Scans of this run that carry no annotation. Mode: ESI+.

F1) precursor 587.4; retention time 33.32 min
BEGIN PEAKS
569.3 -> 72
568.3 -> 70
551.2 -> 64
499.2 -> 55
455.2 -> 100
399.1 -> 56
372.2 -> 48
367.2 -> 86
365.1 -> 67
361.2 -> 50
360.3 -> 56
357.1 -> 51
343.3 -> 61
339.2 -> 74
323.2 -> 58
307.1 -> 59
237.0 -> 68
181.1 -> 54
END PEAKS

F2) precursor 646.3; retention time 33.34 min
BEGIN PEAKS
611.3 -> 91
600.2 -> 37
571.6 -> 32
571.1 -> 52
513.2 -> 39
497.3 -> 33
399.2 -> 35
397.1 -> 33
385.2 -> 33
381.2 -> 49
341.2 -> 45
329.2 -> 38
311.1 -> 37
279.1 -> 39
265.1 -> 47
252.2 -> 47
251.0 -> 33
237.1 -> 100
END PEAKS

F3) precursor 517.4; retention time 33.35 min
BEGIN PEAKS
499.3 -> 100
498.2 -> 40
481.2 -> 69
443.2 -> 60
369.2 -> 39
357.1 -> 79
329.1 -> 86
313.1 -> 44
311.1 -> 40
297.1 -> 52
271.1 -> 71
269.1 -> 49
265.1 -> 57
255.1 -> 68
211.0 -> 75
197.0 -> 44
195.0 -> 43
181.1 -> 62
END PEAKS

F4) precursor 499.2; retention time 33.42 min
BEGIN PEAKS
481.7 -> 9
481.3 -> 80
462.2 -> 25
435.2 -> 23
427.7 -> 12
427.3 -> 100
406.3 -> 47
388.9 -> 53
375.7 -> 11
375.3 -> 88
361.2 -> 20
321.1 -> 27
305.6 -> 7
305.2 -> 55
277.1 -> 45
251.2 -> 19
226.2 -> 43
223.3 -> 37
END PEAKS

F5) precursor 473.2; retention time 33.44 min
BEGIN PEAKS
455.2 -> 51
454.2 -> 89
415.2 -> 55
399.1 -> 59
343.1 -> 78
341.1 -> 75
325.1 -> 54
283.2 -> 60
281.1 -> 52
275.1 -> 67
269.1 -> 52
267.1 -> 97
255.1 -> 100
253.1 -> 53
209.1 -> 61
207.6 -> 46
193.1 -> 50
181.2 -> 49
END PEAKS

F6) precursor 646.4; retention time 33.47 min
BEGIN PEAKS
628.7 -> 57
627.4 -> 100
427.2 -> 88
425.2 -> 58
423.3 -> 77
412.1 -> 57
399.3 -> 55
383.1 -> 56
379.1 -> 55
367.1 -> 71
353.2 -> 66
342.2 -> 84
311.2 -> 88
299.0 -> 55
295.2 -> 58
281.0 -> 96
267.1 -> 63
253.1 -> 77
END PEAKS

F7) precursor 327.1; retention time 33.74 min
BEGIN PEAKS
327.2 -> 100
316.9 -> 61
316.4 -> 34
309.2 -> 89
303.3 -> 37
293.2 -> 38
280.1 -> 37
268.1 -> 40
251.0 -> 59
241.1 -> 30
202.4 -> 31
175.0 -> 74
155.2 -> 37
137.2 -> 53
123.2 -> 53
121.2 -> 35
99.5 -> 82
97.4 -> 37
END PEAKS

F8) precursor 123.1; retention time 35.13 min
BEGIN PEAKS
123.3 -> 100
95.9 -> 1
95.6 -> 2
END PEAKS

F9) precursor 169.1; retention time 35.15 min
BEGIN PEAKS
169.2 -> 4
151.1 -> 16
149.4 -> 4
141.5 -> 4
141.2 -> 19
123.7 -> 3
123.3 -> 26
110.2 -> 5
109.8 -> 21
109.3 -> 100
108.7 -> 20
95.4 -> 6
END PEAKS

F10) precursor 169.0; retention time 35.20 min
BEGIN PEAKS
151.5 -> 7
151.2 -> 37
150.0 -> 4
141.2 -> 16
123.7 -> 5
123.3 -> 23
111.3 -> 6
109.7 -> 16
109.3 -> 100
81.7 -> 6
END PEAKS

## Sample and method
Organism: Heteropterys umbellata
Acquired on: Amazon SL (Bruker Daltonics amaZon series)
Extract: 80% ethanol
Method: LC-MS/MS MRM positive mode, ion trap
Material: leaves
Title: Quantification and validation (MRM) of analysis - compounds isolated from Heteropterys umbellata (Malpighiaceae)
